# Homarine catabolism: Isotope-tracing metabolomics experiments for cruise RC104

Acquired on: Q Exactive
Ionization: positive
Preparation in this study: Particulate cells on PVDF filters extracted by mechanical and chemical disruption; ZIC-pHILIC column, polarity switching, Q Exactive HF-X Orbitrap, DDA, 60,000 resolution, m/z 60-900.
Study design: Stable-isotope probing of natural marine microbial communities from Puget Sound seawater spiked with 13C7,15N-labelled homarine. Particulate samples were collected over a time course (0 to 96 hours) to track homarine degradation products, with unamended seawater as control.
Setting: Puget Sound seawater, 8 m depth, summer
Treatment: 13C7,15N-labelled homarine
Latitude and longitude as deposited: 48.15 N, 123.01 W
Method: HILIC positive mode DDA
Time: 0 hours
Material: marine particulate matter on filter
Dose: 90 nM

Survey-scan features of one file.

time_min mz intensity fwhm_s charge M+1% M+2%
6.18 213.0939 7.4e3 34 - - -
6.18 211.1691 7.4e3 68 - - -
6.18 225.1959 7.0e3 221 - - -
6.18 156.1131 6.6e3 24 - - -
6.21 126.0662 1.7e4 32 - - -
6.21 199.1803 1.5e4 126 - - -
6.21 220.1694 1.0e4 74 - - -
6.21 138.0360 9.4e3 13 - - -
6.21 240.2319 8.4e3 151 - - -
6.21 176.0177 7.8e3 20 - - -
6.21 170.1538 6.9e3 46 - - -
6.21 140.1432 6.6e3 32 - - -
6.23 134.1175 3.1e4 39 - - -
6.23 142.0619 1.8e4 20 - - -
6.23 95.0689 1.7e4 21 - - -
6.23 94.0530 1.2e4 17 - - -
6.23 140.0106 9.0e3 23 - - -
6.23 204.1285 8.3e3 27 - - -
6.23 140.1068 7.5e3 113 - - -
6.25 94.5458 1.8e4 11 - - -
6.25 290.2686 1.6e4 269 - - -
6.25 178.0895 1.5e4 28 - - -
6.25 195.1227 1.5e4 24 - - -
6.25 316.1880 1.2e4 23 - - -
6.25 140.0551 1.1e4 20 - - -
6.25 262.1435 1.0e4 81 - - -
6.25 187.1262 9.6e3 42 - - -
6.25 212.1491 9.6e3 29 - - -
6.25 185.1648 7.9e3 17 - - -
6.25 248.2006 7.5e3 8 - - -
6.25 124.0758 7.0e3 8 - - -
6.25 151.0865 6.8e3 86 - - -
6.27 220.1177 1.4e4 51 - - -
6.27 68.0501 7.9e3 55 - - -
6.30 138.0249 1.8e4 26 - - -
6.30 104.0372 1.5e4 321 - - -
6.30 128.1070 8.2e3 93 - - -
6.30 159.1208 7.5e3 13 - - -
6.30 174.1852 7.3e3 93 - - -
6.30 125.0903 6.9e3 103 - - -
6.32 189.0732 3.3e4 24 - - -
6.32 195.0877 2.0e4 45 - - -
6.32 124.0951 9.7e3 29 - - -
6.32 272.2579 7.0e3 20 - - -
6.35 245.1494 1.5e4 102 - - -
6.35 392.2870 1.2e4 64 - - -
6.35 137.9698 7.2e3 7 - - -
6.37 124.0412 3.1e4 111 - - -
6.37 121.0721 1.2e4 16 - - -
6.37 166.0723 1.1e4 59 - - -
6.39 240.1421 3.3e4 206 - - -
6.39 94.5459 1.8e4 18 - - -
6.39 259.1690 7.4e3 83 - - -
6.42 225.9367 1.5e4 26 - - -
6.42 165.0621 1.3e4 20 - - -
6.42 102.0665 1.1e4 33 - - -
6.42 140.0817 7.9e3 70 - - -
6.44 132.0556 7.4e3 296 - - -
6.44 107.0494 7.2e3 49 - - -
6.47 103.0546 1.8e4 32 - - -
6.47 138.4756 9.2e3 20 - - -
6.47 68.0502 8.8e3 36 - - -
6.47 181.9857 7.7e3 25 - - -
6.47 127.0503 7.6e3 70 - - -
6.47 330.0594 7.3e3 33 - - -
6.49 156.9332 1.1e4 12 - - -
6.49 242.0442 6.7e3 9 - - -
6.51 140.9591 4.5e4 23 - - -
6.51 258.9291 9.8e3 23 - - -
6.51 213.0936 6.9e3 37 - - -
6.54 279.1588 1.6e4 353 - - -
6.54 127.1248 1.1e4 23 - - -
6.54 304.2478 9.6e3 219 - - -
6.54 352.0466 8.2e3 38 - - -
6.54 162.0759 7.6e3 75 - - -
6.54 180.9517 7.2e3 36 - - -
6.54 199.1885 6.8e3 43 - - -
6.56 173.1301 9.4e3 12 - - -
6.56 162.1120 7.7e3 26 - - -
6.56 210.0501 6.9e3 26 - - -
6.56 164.0351 6.9e3 16 - - -
6.59 218.1386 1.1e4 32 - - -
6.59 201.0177 7.5e3 42 - - -
6.59 149.0597 6.8e3 20 - - -
6.61 182.1021 2.6e4 23 - - -
6.61 199.9837 7.1e3 39 - - -
6.61 103.0506 7.1e3 19 - - -
6.61 475.2969 6.9e3 19 - - -
6.64 128.1310 4.1e4 26 - - -
6.64 237.0868 8.8e3 39 - - -
6.64 105.0702 8.4e3 21 - - -
6.66 165.0757 1.5e4 29 - - -
6.66 173.1301 9.4e3 10 - - -
6.66 230.0592 7.8e3 41 - - -
6.71 210.1335 1.4e4 25 - - -
6.74 231.1337 8.1e3 45 - - -
6.74 186.1124 7.3e3 36 - - -
6.76 315.3003 1.6e4 97 - - -
6.76 213.0943 9.9e3 23 - - -
6.76 123.0554 6.6e3 41 - - -
6.78 94.5460 2.1e4 26 - - -
6.83 195.1226 1.1e4 12 - - -
6.83 175.1076 1.0e4 73 - - -
6.83 173.1300 6.5e3 13 - - -
6.86 142.0862 1.2e4 49 - - -
6.86 228.1229 7.9e3 59 - - -
6.88 162.1122 1.6e4 17 - - -
6.88 83.0861 7.5e3 29 - - -
6.91 150.0266 7.1e3 56 - - -
6.93 188.0917 4.2e4 23 - - -
6.95 162.9069 9.2e3 122 - - -
6.98 94.5463 2.2e4 19 - - -
6.98 212.0326 9.4e3 72 - - -
6.98 198.0985 8.4e3 19 - - -
7.00 168.9459 1.2e4 46 - - -
7.00 97.0652 7.2e3 30 - - -
7.02 138.0427 1.5e4 26 - - -
7.02 95.0495 1.4e4 35 - - -
7.02 175.0016 1.4e4 23 - - -
7.02 150.0774 6.7e3 18 - - -
7.05 225.2071 4.5e4 265 1 15 -
7.05 330.2635 9.0e3 85 - - -
7.05 188.1280 7.8e3 89 - - -
7.07 128.1433 1.5e4 30 - - -
7.07 213.0941 1.0e4 13 - - -
7.12 340.2592 1.3e4 30 - - -
7.12 250.0796 8.3e3 14 - - -
7.14 228.0976 3.2e4 25 - - -
7.14 329.2795 1.7e4 165 - - -
7.17 213.1425 2.1e4 24 - - -
7.17 196.0637 1.6e4 18 - - -
7.17 112.0759 6.8e3 16 - - -
7.17 229.1909 6.6e3 55 - - -
7.19 195.1228 9.9e3 21 - - -
7.21 109.0763 2.2e4 26 - - -
7.21 340.0285 7.6e3 10 - - -
7.24 168.1494 4.7e4 21 - - -
7.24 144.9273 4.2e4 79 - - -
7.24 63.0641 7.3e3 89 - - -
7.24 234.9176 6.7e3 47 - - -
7.24 128.0818 6.6e3 10 - - -
7.26 112.0872 1.4e4 66 - - -
7.26 110.0715 1.1e4 112 - - -
7.26 361.1600 1.1e4 23 - - -
7.26 187.1440 1.1e4 75 - - -
7.26 231.9290 8.4e3 58 - - -
7.26 140.0817 6.9e3 37 - - -
7.26 122.0714 6.7e3 13 - - -
7.28 209.0518 1.7e4 31 - - -
7.28 148.0967 1.6e4 25 - - -
7.28 162.9843 9.4e3 61 - - -
7.28 157.0284 9.2e3 71 - - -
7.28 453.3431 8.9e3 21 - - -
7.28 184.8889 8.0e3 25 - - -
7.28 201.0521 7.9e3 37 - - -
7.28 225.1959 7.8e3 20 - - -
7.28 126.1027 7.3e3 24 - - -
7.28 314.1803 7.0e3 7 - - -
7.28 90.0554 6.6e3 20 - - -
7.30 150.1124 1.3e4 32 - - -
7.30 141.1385 1.2e4 69 - - -
7.30 206.0456 1.1e4 15 - - -
7.30 213.0942 9.8e3 10 - - -
7.30 170.1287 9.4e3 99 - - -
7.30 263.1108 9.1e3 11 - - -
7.30 158.1175 7.9e3 14 - - -
7.30 168.1575 7.3e3 17 - - -
7.33 229.1214 2.3e4 20 - - -
7.33 310.1287 1.2e4 13 - - -
7.33 208.0967 7.2e3 25 - - -
7.33 147.0803 6.9e3 70 - - -
7.35 85.0514 3.1e4 20 - - -
7.35 78.9563 1.8e4 83 - - -
7.35 286.1410 1.1e4 24 - - -
7.35 365.2042 7.2e3 18 - - -
7.38 338.1600 2.7e4 20 - - -
7.38 283.1285 2.6e4 25 - - -
7.38 104.1073 1.6e4 25 - - -
7.38 251.1024 1.1e4 21 - - -
7.38 126.7029 9.5e3 20 - - -
7.38 127.4441 9.5e3 20 - - -
7.38 232.9629 7.9e3 59 - - -
7.38 113.0712 6.8e3 42 - - -
7.38 251.2228 6.5e3 21 - - -
7.40 102.0342 3.2e4 48 - - -
7.40 226.1035 7.9e3 26 - - -
7.40 77.0733 7.7e3 20 - - -
7.42 95.0495 1.5e4 21 - - -
7.42 213.0941 9.9e3 17 - - -
7.42 151.1440 9.3e3 11 - - -
7.42 103.0506 7.5e3 21 - - -
7.42 138.0661 7.4e3 58 - - -
7.45 245.0952 8.6e3 67 - - -
7.47 287.1511 1.4e4 24 - - -
7.47 184.1807 8.6e3 77 - - -
7.49 89.1078 4.9e4 162 - - -
7.49 244.1113 2.0e4 17 - - -
7.49 235.0901 1.0e4 24 - - -
7.49 246.1334 1.0e4 44 - - -
7.49 270.1479 7.0e3 19 - - -
7.52 88.1126 1.5e4 36 - - -
7.52 172.1096 6.9e3 17 - - -
7.54 186.1851 9.6e3 31 - - -
7.54 259.1690 8.7e3 26 - - -
7.54 187.9447 7.5e3 52 - - -
7.57 94.5458 4.0e4 11 - - -
7.57 95.0491 1.5e4 9 - - -
7.57 168.0654 1.2e4 21 - - -
7.57 340.0283 1.1e4 28 - - -
7.57 317.0777 8.9e3 42 - - -
7.57 234.0561 8.8e3 21 - - -
7.57 96.9577 8.4e3 32 - - -
7.57 289.1754 7.3e3 41 - - -
7.59 113.0541 1.3e4 24 - - -
7.59 142.0542 1.2e4 30 - - -
7.59 276.1010 9.2e3 14 - - -
7.59 116.0021 8.5e3 23 - - -
7.61 126.0413 8.1e3 18 - - -
7.64 73.0848 7.0e3 23 - - -
7.66 62.9824 4.5e4 113 - - -
7.66 168.0688 7.2e3 99 - - -
7.66 420.3314 6.5e3 32 - - -
7.68 162.0760 1.6e4 22 - - -
7.68 228.2068 1.1e4 18 - - -
7.68 148.0965 1.0e4 16 - - -
7.68 229.1989 9.9e3 54 - - -
7.68 184.1331 9.4e3 13 - - -
7.68 278.2111 9.2e3 25 - - -
7.68 143.0107 8.6e3 30 - - -
7.68 173.0919 7.8e3 10 - - -
7.68 493.3264 7.1e3 11 - - -
7.71 167.0677 1.3e4 14 - - -
7.71 86.0843 1.1e4 11 - - -
7.71 223.9865 6.5e3 28 - - -
7.73 190.0895 3.6e4 20 - - -
7.73 216.0958 1.7e4 12 - - -
7.73 125.0446 9.7e3 20 - - -
7.73 222.1122 9.1e3 81 - - -
7.75 274.0567 2.6e4 44 - - -
7.75 161.9987 1.4e4 39 - - -
7.75 155.9817 1.1e4 18 - - -
7.75 63.0641 1.1e4 22 - - -
7.78 73.0767 1.7e4 21 - - -
7.78 219.9892 1.3e4 21 - - -
7.78 166.0709 8.6e3 25 - - -
7.80 257.1492 2.8e4 68 - - -
7.80 117.7561 2.3e4 12 - - -
7.80 161.0920 2.1e4 15 - - -
7.80 192.1230 2.1e4 26 - - -
7.80 275.1752 1.3e4 12 - - -
7.80 195.1227 1.2e4 10 - - -
7.80 203.9555 1.1e4 62 - - -
7.82 118.2055 4.8e4 16 - - -
7.82 102.0553 2.5e4 20 - - -
7.82 130.0499 2.3e4 16 - - -
7.82 114.0552 1.5e4 18 - - -
7.82 236.1242 1.2e4 26 - - -
7.84 118.1013 4.4e4 17 - - -
7.84 84.0579 2.7e4 100 - - -
7.84 137.0266 1.9e4 12 - - -
7.84 273.2533 1.4e4 179 - - -
7.86 118.2060 4.9e4 10 - - -
7.86 117.9950 3.9e4 13 - - -
7.86 486.3172 3.8e4 21 - - -
7.86 118.1766 2.1e4 15 - - -
7.86 206.0249 2.0e4 69 - - -
7.86 95.0496 1.9e4 22 - - -
7.86 188.9415 1.4e4 17 - - -
7.88 137.9838 2.4e4 91 - - -
7.88 215.0889 2.3e4 20 - - -
7.88 140.0682 2.0e4 18 - - -
7.88 186.1963 1.0e4 29 - - -
7.90 235.1651 4.6e4 10 - - -
7.90 118.4117 2.0e4 13 - - -
7.93 257.1527 4.1e4 85 - - -
7.93 60.0581 2.5e4 24 - - -
7.93 124.0040 2.5e4 18 - - -
7.93 98.0968 1.9e4 61 - - -
7.93 487.3204 1.7e4 17 - - -
7.93 213.0948 1.6e4 16 - - -
7.93 203.1390 1.3e4 21 - - -
7.95 118.0697 4.1e4 17 - - -
7.95 118.1235 2.6e4 8 - - -
7.95 178.1298 2.0e4 16 - - -
7.95 158.9860 2.0e4 20 - - -
7.95 165.0638 1.6e4 33 - - -
7.95 290.2687 1.6e4 12 - - -
7.95 216.0951 1.6e4 15 - - -
7.95 396.3944 1.2e4 29 - - -
7.98 130.0499 4.6e4 15 - - -
7.98 233.0381 3.0e4 12 - - -
7.98 136.0618 2.6e4 35 - - -
7.98 177.1426 2.6e4 21 - - -
7.98 268.1037 2.4e4 22 - - -
7.98 118.1775 2.3e4 21 - - -
7.98 143.1542 2.2e4 80 - - -
7.98 167.0127 2.0e4 23 - - -
7.98 285.1999 1.6e4 22 - - -
7.98 234.0725 1.3e4 15 - - -
7.98 63.0641 1.2e4 11 - - -
8.00 170.9697 3.5e4 16 - - -
8.00 275.0985 2.0e4 12 - - -
8.00 153.0327 1.5e4 16 - - -
8.00 107.0607 1.1e4 15 - - -
8.02 231.0283 3.9e4 12 - - -
8.02 192.0617 2.2e4 21 - - -
8.02 266.9552 7.2e3 10 - - -
8.04 191.1389 4.8e4 17 - - -
8.04 152.0566 4.6e4 15 - - -
8.04 133.0317 2.7e4 16 - - -
8.06 240.1493 2.2e4 67 - - -
8.06 162.1276 1.7e4 100 - - -
8.06 217.1544 1.2e4 19 - - -
8.06 213.0946 1.2e4 10 - - -
8.08 148.1119 2.9e4 136 - - -
8.08 182.0811 2.3e4 21 - - -
8.08 104.0372 1.5e4 22 - - -
8.08 269.9739 1.2e4 11 - - -
8.11 256.1289 2.8e4 21 - - -
8.11 147.0916 2.3e4 64 - - -
8.11 211.1076 1.8e4 82 - - -
8.11 165.0638 1.2e4 10 - - -
8.11 144.1382 1.1e4 27 - - -
8.11 291.0689 1.1e4 18 - - -
8.11 117.1024 8.6e3 32 - - -
8.11 180.1018 7.5e3 13 - - -
8.13 164.0566 4.1e4 21 - - -
8.13 141.0310 4.0e4 18 - - -
8.13 123.0553 1.3e4 13 - - -
8.13 137.1073 1.3e4 11 - - -
8.13 187.1076 1.2e4 15 - - -
8.13 142.0862 1.2e4 7 - - -
8.13 317.0776 9.6e3 11 - - -
8.16 191.1106 2.4e4 67 - - -
8.16 269.0877 2.0e4 16 - - -
8.16 212.0738 9.0e3 11 - - -
8.16 245.0951 7.4e3 8 - - -
8.16 275.1751 7.3e3 18 - - -
8.16 220.1694 6.7e3 24 - - -
8.18 231.1337 3.4e4 22 - - -
8.18 96.0448 1.7e4 22 - - -
8.18 162.9289 1.2e4 35 - - -
8.18 193.0203 1.2e4 11 - - -
8.18 224.1643 8.9e3 35 - - -
8.20 187.1261 6.5e3 11 - - -
8.22 258.1446 1.6e4 26 - - -
8.22 217.1069 7.7e3 24 - - -
8.25 104.1073 9.4e3 20 - - -
8.25 203.9555 9.3e3 31 - - -
8.25 73.0848 7.3e3 10 - - -
8.25 332.1851 7.1e3 6 - - -
8.25 89.0602 7.0e3 14 - - -
8.25 118.1228 6.8e3 20 - - -
8.30 182.1175 8.1e3 13 - - -
8.30 109.1015 8.0e3 13 - - -
8.32 168.0253 1.2e4 42 - - -
8.32 122.9699 9.1e3 34 - - -
8.32 220.9193 8.0e3 27 - - -
8.32 190.0498 7.2e3 24 - - -
8.32 112.0760 6.6e3 13 - - -
8.32 198.0090 6.5e3 16 - - -
8.34 160.1079 4.0e4 20 - - -
8.34 215.1389 8.5e3 11 - - -
8.34 188.0917 7.7e3 13 - - -
8.37 84.0579 2.1e4 28 - - -
8.37 207.0589 2.0e4 31 - - -
8.37 165.0636 1.7e4 13 - - -
8.37 196.1080 1.1e4 16 - - -
8.37 189.0868 9.5e3 14 - - -
8.37 311.9658 8.2e3 34 - - -
8.37 288.2893 8.1e3 18 - - -
8.39 139.0519 3.7e4 16 - - -
8.39 584.4378 2.6e4 28 - - -
8.39 158.1651 2.1e4 172 - - -
8.39 157.0284 2.0e4 100 - - -
8.39 244.9343 1.3e4 34 - - -
8.39 141.1133 1.2e4 94 - - -
8.39 110.0603 1.0e4 34 - - -
8.39 208.0929 9.4e3 43 - - -
8.39 289.9579 7.8e3 22 - - -
8.39 472.3010 7.8e3 13 - - -
8.41 275.0907 3.5e4 83 - - -
8.41 221.0232 3.0e4 39 - - -
8.41 205.0970 2.3e4 22 - - -
8.41 209.0518 1.6e4 50 - - -
8.41 133.0760 1.2e4 18 - - -
8.41 317.0776 9.6e3 17 - - -
8.41 101.0713 9.6e3 48 - - -
8.41 117.0661 8.3e3 49 - - -
8.41 111.0668 7.7e3 18 - - -
8.41 371.3265 7.6e3 25 - - -
8.41 180.0728 7.4e3 16 - - -
8.41 328.9774 7.4e3 13 - - -
8.41 340.0283 7.2e3 18 - - -
8.41 158.0964 7.2e3 15 - - -
8.41 156.1018 7.2e3 27 - - -
8.44 188.0705 2.5e4 24 - - -
8.44 166.0497 2.0e4 119 - - -
8.44 208.1001 1.7e4 24 - - -
8.44 512.2234 1.4e4 21 - - -
